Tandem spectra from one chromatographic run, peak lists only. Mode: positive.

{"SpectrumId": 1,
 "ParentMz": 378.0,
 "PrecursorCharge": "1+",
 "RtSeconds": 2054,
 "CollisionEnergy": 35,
 "msms": [[308.0,47],[309.1,185],[309.9,1000],[311.0,132]]}

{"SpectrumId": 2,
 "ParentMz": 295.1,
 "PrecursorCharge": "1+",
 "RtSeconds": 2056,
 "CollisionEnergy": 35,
 "msms": [[94.1,29],[173.0,25],[174.1,116],[202.0,65],[233.2,62],[249.1,1000],[250.1,142],[277.0,357],[278.0,53]]}

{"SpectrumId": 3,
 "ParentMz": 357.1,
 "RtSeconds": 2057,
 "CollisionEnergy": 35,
 "msms": [[145.0,25],[177.1,1000],[311.1,345],[312.1,28],[337.4,60],[339.0,400],[346.2,22]]}

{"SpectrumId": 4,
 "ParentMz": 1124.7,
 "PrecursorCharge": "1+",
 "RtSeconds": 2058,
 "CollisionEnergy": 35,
 "msms": [[863.3,25],[994.6,73],[995.7,38],[1037.6,33],[1038.8,20],[1065.6,1000],[1066.7,712],[1067.7,187],[1068.7,53],[1095.6,45],[1105.7,239],[1106.7,152],[1107.7,50]]}

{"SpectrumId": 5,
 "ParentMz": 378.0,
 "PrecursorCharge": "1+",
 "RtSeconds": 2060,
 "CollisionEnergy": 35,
 "msms": [[308.0,40],[309.2,238],[310.0,1000],[311.0,110]]}

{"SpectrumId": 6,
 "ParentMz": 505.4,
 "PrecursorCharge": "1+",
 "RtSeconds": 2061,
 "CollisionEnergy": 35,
 "msms": [[239.2,144],[271.2,1000],[288.2,76],[329.1,43],[341.9,62],[342.9,97],[344.1,54],[355.7,46],[398.9,44],[415.7,59],[424.5,77],[432.2,64],[438.0,82],[458.5,82],[459.2,315],[460.2,130],[461.2,72],[462.1,46],[462.9,67],[463.6,60],[468.2,43],[469.0,119],[477.5,42],[486.2,147],[487.2,164],[488.1,74],[495.3,131],[496.0,46]]}

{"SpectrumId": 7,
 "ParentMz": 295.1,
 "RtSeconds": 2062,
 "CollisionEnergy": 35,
 "msms": [[173.1,33],[174.1,74],[202.1,34],[233.1,34],[249.1,1000],[250.1,138],[277.0,217],[278.0,32]]}

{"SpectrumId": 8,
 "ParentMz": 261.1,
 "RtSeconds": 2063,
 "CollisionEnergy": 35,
 "msms": [[98.2,933],[99.2,58],[122.0,93],[126.2,67],[127.2,75],[140.2,142],[144.1,92],[182.2,32],[186.1,78],[188.1,40],[204.2,182],[215.0,92],[216.1,33],[217.2,35],[218.3,65],[219.0,155],[220.0,81],[221.0,104],[231.7,39],[239.3,30],[240.3,118],[241.4,31],[242.1,188],[243.0,133],[244.2,209],[247.4,56],[250.7,51],[261.2,1000]]}

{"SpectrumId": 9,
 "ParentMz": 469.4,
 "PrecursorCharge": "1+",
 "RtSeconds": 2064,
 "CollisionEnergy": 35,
 "msms": [[235.2,370],[252.8,80],[254.0,72],[289.1,346],[290.1,515],[291.2,110],[297.1,229],[307.1,428],[338.8,81],[380.9,119],[383.1,118],[391.9,73],[408.9,77],[410.2,78],[423.0,418],[423.9,73],[425.1,193],[426.2,176],[427.0,113],[428.0,101],[428.9,104],[433.2,75],[434.2,120],[451.0,1000],[452.1,395],[453.1,144],[459.7,129],[461.4,128]]}

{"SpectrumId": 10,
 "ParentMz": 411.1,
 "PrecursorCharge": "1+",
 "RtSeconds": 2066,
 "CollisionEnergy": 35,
 "msms": [[344.0,22],[349.2,79],[375.1,34],[393.1,1000],[394.3,40]]}

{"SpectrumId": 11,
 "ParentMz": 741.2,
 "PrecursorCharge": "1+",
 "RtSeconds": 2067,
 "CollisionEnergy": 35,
 "msms": [[287.1,842],[292.9,24],[329.1,40],[397.1,23],[415.2,39],[433.0,1000],[578.9,238],[595.0,755]]}

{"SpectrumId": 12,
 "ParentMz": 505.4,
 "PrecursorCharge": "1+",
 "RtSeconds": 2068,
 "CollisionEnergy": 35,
 "msms": [[239.3,198],[271.3,859],[315.3,355],[326.1,166],[344.3,159],[417.3,165],[420.0,654],[431.7,172],[438.0,202],[447.8,162],[456.6,166],[458.1,196],[459.1,1000],[460.2,320],[461.2,271],[462.4,238],[463.0,537],[463.9,735],[465.0,342],[471.7,291],[478.8,223],[482.2,179],[486.0,487],[487.3,602],[488.2,206],[489.4,237],[495.0,245],[496.0,156]]}

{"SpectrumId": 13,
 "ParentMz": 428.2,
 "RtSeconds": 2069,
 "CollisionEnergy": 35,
 "msms": [[393.1,23],[411.1,1000]]}

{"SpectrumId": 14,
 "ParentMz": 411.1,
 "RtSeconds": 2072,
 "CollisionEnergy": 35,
 "msms": [[342.0,28],[343.9,25],[349.2,72],[375.1,38],[390.1,34],[393.1,1000],[394.2,62]]}

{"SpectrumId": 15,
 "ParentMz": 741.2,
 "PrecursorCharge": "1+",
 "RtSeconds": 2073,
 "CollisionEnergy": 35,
 "msms": [[287.1,847],[293.0,29],[329.2,48],[397.2,37],[415.1,39],[433.0,1000],[433.9,23],[578.9,198],[594.9,784]]}

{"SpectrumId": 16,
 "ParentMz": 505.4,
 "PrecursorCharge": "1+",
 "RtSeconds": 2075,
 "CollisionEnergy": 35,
 "msms": [[271.3,1000],[314.3,96],[315.2,133],[329.1,214],[415.1,98],[431.4,109],[432.4,171],[438.0,115],[441.0,105],[445.0,86],[459.2,863],[460.3,143],[461.2,165],[463.1,190],[464.0,112],[465.0,142],[468.3,107],[469.0,105],[470.0,137],[471.6,121],[481.1,86],[486.2,310],[487.2,309],[488.2,284],[489.3,258],[490.9,86],[494.6,153],[495.9,126]]}

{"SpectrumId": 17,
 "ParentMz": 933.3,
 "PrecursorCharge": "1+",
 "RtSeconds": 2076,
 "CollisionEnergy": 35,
 "msms": [[287.1,762],[339.0,44],[433.0,1000],[594.9,26],[913.4,22]]}

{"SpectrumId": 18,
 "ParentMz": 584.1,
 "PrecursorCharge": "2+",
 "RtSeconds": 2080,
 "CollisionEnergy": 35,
 "msms": [[372.3,33],[438.2,448],[439.1,32],[445.1,33],[511.2,1000],[512.1,87],[518.0,22]]}

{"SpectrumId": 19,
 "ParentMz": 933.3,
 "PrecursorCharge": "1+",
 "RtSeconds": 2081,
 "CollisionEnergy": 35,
 "msms": [[271.1,33],[287.1,726],[339.2,36],[433.0,1000],[500.7,52],[595.1,38],[609.1,311],[770.9,138],[784.8,32],[786.1,26],[786.9,53],[914.0,30],[915.4,36],[916.5,26]]}

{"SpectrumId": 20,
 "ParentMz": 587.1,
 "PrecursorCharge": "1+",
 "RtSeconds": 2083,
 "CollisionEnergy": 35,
 "msms": [[309.1,21],[441.1,1000],[442.1,166],[455.0,45],[512.2,63]]}

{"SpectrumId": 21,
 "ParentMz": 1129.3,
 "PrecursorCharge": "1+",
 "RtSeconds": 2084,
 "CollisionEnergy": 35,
 "msms": [[577.7,25],[810.3,39],[811.0,48],[970.7,30],[998.5,35],[1030.1,34],[1041.3,30],[1043.8,51],[1057.6,42],[1063.9,33],[1067.5,81],[1068.7,261],[1069.7,1000],[1070.8,108],[1071.7,27],[1080.5,63],[1081.3,120],[1083.6,58],[1084.5,50],[1092.4,28],[1097.2,46],[1098.7,61],[1099.7,47],[1101.1,42],[1101.7,45],[1109.1,89],[1109.8,194],[1110.7,56]]}

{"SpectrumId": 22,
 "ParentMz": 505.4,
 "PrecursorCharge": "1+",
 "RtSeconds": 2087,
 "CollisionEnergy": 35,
 "msms": [[211.2,171],[295.2,133],[342.5,156],[359.2,198],[406.1,155],[412.2,136],[415.2,190],[431.0,203],[432.3,225],[433.4,156],[438.0,303],[438.9,226],[442.3,160],[455.0,185],[458.1,242],[459.2,1000],[460.2,569],[461.3,133],[473.2,197],[474.1,170],[477.5,208],[486.3,447],[487.2,390],[488.5,316],[489.2,263],[493.9,137],[495.0,325],[496.0,415]]}

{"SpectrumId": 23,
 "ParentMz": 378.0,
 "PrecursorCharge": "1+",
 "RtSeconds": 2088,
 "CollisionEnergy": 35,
 "msms": [[308.0,47],[309.2,289],[310.0,1000],[310.9,141]]}

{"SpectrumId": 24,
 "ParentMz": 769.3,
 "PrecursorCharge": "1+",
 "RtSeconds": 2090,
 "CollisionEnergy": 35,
 "msms": [[433.0,408],[461.4,348],[479.2,272],[540.1,301],[575.2,501],[591.1,281],[593.3,418],[608.5,287],[629.3,252],[655.5,890],[657.2,282],[682.5,397],[695.2,703],[696.1,365],[703.0,266],[723.0,703],[723.9,378],[726.5,496],[727.8,272],[735.8,388],[736.8,343],[747.7,256],[749.4,665],[750.4,1000],[751.3,937],[752.1,267],[753.5,334],[754.5,537]]}

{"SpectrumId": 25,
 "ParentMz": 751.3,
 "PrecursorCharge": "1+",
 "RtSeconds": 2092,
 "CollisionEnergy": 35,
 "msms": [[215.2,34],[233.1,25],[289.2,54],[293.1,498],[307.2,120],[325.2,34],[381.2,61],[399.1,24],[419.1,29],[423.2,28],[429.0,21],[437.0,26],[447.2,46],[465.1,180],[483.1,207],[521.2,32],[539.2,176],[557.2,335],[574.4,22],[575.1,147],[641.2,40],[659.1,55],[679.2,24],[715.0,75],[719.8,21],[733.1,1000],[734.2,32]]}

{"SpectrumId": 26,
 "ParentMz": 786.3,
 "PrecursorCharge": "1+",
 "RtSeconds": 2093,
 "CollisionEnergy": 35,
 "msms": [[307.3,27],[399.2,50],[483.1,33],[501.2,28],[557.1,80],[575.1,391],[592.8,88],[733.1,157],[751.1,1000],[768.2,20]]}

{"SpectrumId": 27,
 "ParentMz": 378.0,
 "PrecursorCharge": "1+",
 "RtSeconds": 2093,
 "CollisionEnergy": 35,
 "msms": [[308.0,50],[309.3,282],[310.0,1000],[310.9,133]]}

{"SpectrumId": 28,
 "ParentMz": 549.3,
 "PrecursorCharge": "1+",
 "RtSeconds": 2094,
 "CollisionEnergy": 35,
 "msms": [[193.2,25],[211.1,272],[327.2,167],[328.3,149],[329.2,50],[371.2,243],[372.2,418],[373.0,208],[384.2,60],[385.7,26],[401.2,255],[402.3,59],[403.4,36],[442.8,25],[461.0,31],[463.3,25],[476.0,34],[476.6,28],[503.1,158],[504.1,1000],[505.1,195],[506.9,34],[513.7,44],[519.8,35],[530.1,78],[531.2,46],[532.3,29],[536.3,37]]}

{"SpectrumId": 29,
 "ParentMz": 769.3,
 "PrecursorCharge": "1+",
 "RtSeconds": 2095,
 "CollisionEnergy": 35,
 "msms": [[381.5,222],[433.1,268],[461.4,246],[562.8,315],[575.3,410],[592.2,347],[593.0,441],[606.4,248],[620.6,229],[631.1,375],[637.4,219],[655.4,562],[656.4,255],[702.4,238],[714.5,233],[722.4,320],[723.0,314],[724.3,332],[735.4,242],[736.6,466],[738.3,273],[739.2,211],[749.1,588],[750.2,745],[751.1,1000],[752.0,325],[757.5,257],[759.2,279]]}

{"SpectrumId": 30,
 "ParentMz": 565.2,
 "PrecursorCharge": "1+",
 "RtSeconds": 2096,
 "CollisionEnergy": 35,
 "msms": [[287.1,96],[387.2,20],[419.0,79],[433.0,1000],[434.1,95]]}

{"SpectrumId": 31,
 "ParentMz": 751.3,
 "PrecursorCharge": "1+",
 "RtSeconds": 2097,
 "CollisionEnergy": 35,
 "msms": [[215.3,23],[289.2,23],[293.1,329],[307.2,90],[325.2,21],[381.3,39],[399.0,32],[423.2,22],[437.2,23],[447.2,29],[465.1,115],[483.1,107],[521.2,23],[539.2,136],[557.2,198],[574.9,106],[641.2,25],[659.1,37],[715.2,29],[733.1,1000]]}

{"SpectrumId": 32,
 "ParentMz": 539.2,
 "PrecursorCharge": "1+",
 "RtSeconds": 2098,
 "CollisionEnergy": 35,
 "msms": [[273.0,186],[274.1,34],[283.2,30],[290.1,22],[433.2,26],[447.4,26],[451.5,28],[469.9,23],[472.0,21],[484.8,77],[486.0,33],[492.1,21],[493.4,24],[494.4,40],[497.2,29],[503.0,166],[504.1,27],[509.6,28],[514.1,21],[520.3,390],[521.0,1000],[521.9,65]]}

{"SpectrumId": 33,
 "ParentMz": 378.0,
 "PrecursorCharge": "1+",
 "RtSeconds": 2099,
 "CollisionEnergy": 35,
 "msms": [[308.1,55],[309.2,225],[310.0,1000],[311.0,130]]}

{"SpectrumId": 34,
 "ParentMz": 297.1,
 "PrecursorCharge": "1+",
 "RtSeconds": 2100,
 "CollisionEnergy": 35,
 "msms": [[147.1,1000],[148.3,21],[165.1,54],[249.2,21],[250.1,96],[251.1,33],[279.1,231]]}

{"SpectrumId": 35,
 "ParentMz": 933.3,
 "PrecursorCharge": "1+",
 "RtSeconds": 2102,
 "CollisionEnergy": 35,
 "msms": [[271.0,108],[433.1,20],[609.0,1000],[609.9,40],[770.9,708],[772.0,23],[787.2,35]]}

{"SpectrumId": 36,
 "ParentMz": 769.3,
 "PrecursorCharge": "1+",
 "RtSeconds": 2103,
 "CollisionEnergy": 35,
 "msms": [[287.2,268],[540.1,330],[571.8,240],[575.2,173],[586.9,234],[591.3,228],[593.3,247],[607.3,182],[619.0,315],[621.3,172],[622.3,234],[623.1,210],[631.1,421],[637.6,175],[647.2,197],[649.1,211],[655.4,304],[656.6,259],[672.6,181],[686.9,172],[687.8,251],[733.3,338],[736.2,350],[738.2,195],[749.2,293],[750.1,1000],[751.1,342],[752.2,355]]}

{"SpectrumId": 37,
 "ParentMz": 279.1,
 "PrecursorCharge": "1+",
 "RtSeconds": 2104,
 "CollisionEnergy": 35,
 "msms": [[147.1,1000],[148.1,86],[204.9,57],[233.1,24],[237.0,84],[239.0,27]]}

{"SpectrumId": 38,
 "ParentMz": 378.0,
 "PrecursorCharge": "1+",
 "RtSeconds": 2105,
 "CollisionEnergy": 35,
 "msms": [[308.0,57],[309.1,214],[309.9,1000],[311.0,145]]}

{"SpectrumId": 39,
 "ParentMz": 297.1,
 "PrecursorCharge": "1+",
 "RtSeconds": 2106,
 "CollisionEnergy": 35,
 "msms": [[147.1,1000],[148.1,20],[165.0,60],[279.1,237]]}

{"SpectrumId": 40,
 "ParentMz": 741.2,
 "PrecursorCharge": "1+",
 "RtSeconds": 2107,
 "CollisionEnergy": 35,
 "msms": [[287.1,717],[415.0,20],[433.0,1000],[579.0,163],[594.9,69]]}

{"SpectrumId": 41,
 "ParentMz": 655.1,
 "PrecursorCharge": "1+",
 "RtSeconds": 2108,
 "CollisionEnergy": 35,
 "msms": [[359.1,29],[461.1,32],[473.0,40],[476.9,25],[479.2,432],[480.2,35],[490.9,36],[504.0,20],[504.9,72],[521.8,21],[522.9,93],[555.5,36],[618.8,299],[635.2,28],[636.8,1000],[637.9,51]]}

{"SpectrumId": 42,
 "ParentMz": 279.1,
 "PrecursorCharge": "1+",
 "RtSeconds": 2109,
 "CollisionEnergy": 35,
 "msms": [[147.0,1000],[148.0,110],[204.9,51],[233.0,20],[237.1,60],[239.1,27]]}

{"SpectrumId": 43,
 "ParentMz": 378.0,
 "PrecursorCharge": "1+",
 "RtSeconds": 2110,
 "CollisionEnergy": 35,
 "msms": [[308.0,54],[309.2,212],[310.0,1000],[311.0,109]]}

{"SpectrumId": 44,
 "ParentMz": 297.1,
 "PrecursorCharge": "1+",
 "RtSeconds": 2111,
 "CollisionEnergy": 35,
 "msms": [[147.1,1000],[165.1,46],[250.1,34],[279.1,235]]}

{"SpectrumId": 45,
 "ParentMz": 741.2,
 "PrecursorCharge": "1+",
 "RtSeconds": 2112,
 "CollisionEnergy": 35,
 "msms": [[287.2,758],[329.2,20],[415.3,22],[433.0,1000],[577.1,30],[578.8,148],[595.1,96],[695.1,24]]}

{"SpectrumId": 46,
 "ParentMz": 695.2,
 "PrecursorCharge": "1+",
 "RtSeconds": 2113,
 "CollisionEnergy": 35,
 "msms": [[257.1,26],[285.1,1000],[286.1,138],[447.1,200],[448.1,34],[533.1,829],[534.1,148],[608.9,42]]}

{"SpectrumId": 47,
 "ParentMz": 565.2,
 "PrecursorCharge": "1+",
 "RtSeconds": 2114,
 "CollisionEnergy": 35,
 "msms": [[287.2,105],[419.0,52],[433.0,1000],[434.1,78]]}

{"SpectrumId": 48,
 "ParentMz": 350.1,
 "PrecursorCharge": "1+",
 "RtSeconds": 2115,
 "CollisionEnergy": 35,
 "msms": [[102.0,124],[104.9,93],[109.1,30],[127.0,198],[145.0,45],[187.1,37],[213.0,36],[231.0,427],[248.9,180],[258.0,75],[288.0,28],[303.2,77],[313.2,27],[313.9,42],[332.0,1000],[333.1,109]]}

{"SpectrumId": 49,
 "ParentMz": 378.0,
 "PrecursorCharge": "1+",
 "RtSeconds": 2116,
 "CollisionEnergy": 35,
 "msms": [[308.1,65],[309.3,260],[310.0,1000],[311.0,122]]}

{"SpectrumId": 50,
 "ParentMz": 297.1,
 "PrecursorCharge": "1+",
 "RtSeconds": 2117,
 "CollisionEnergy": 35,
 "msms": [[147.1,1000],[165.0,39],[249.2,23],[250.1,125],[251.0,26],[279.1,209]]}

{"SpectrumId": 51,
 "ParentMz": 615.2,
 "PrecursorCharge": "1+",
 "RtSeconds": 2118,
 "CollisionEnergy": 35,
 "msms": [[319.1,1000],[465.0,37],[465.8,23],[483.0,23],[569.1,22],[597.0,42]]}

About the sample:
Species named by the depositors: Lotus japonicus
Instrument: LTQ-FT (Thermo Fisher Scientific)
Sample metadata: ecotype: MG-20; organism: Lotus japonicus; tissue: leaf
Project: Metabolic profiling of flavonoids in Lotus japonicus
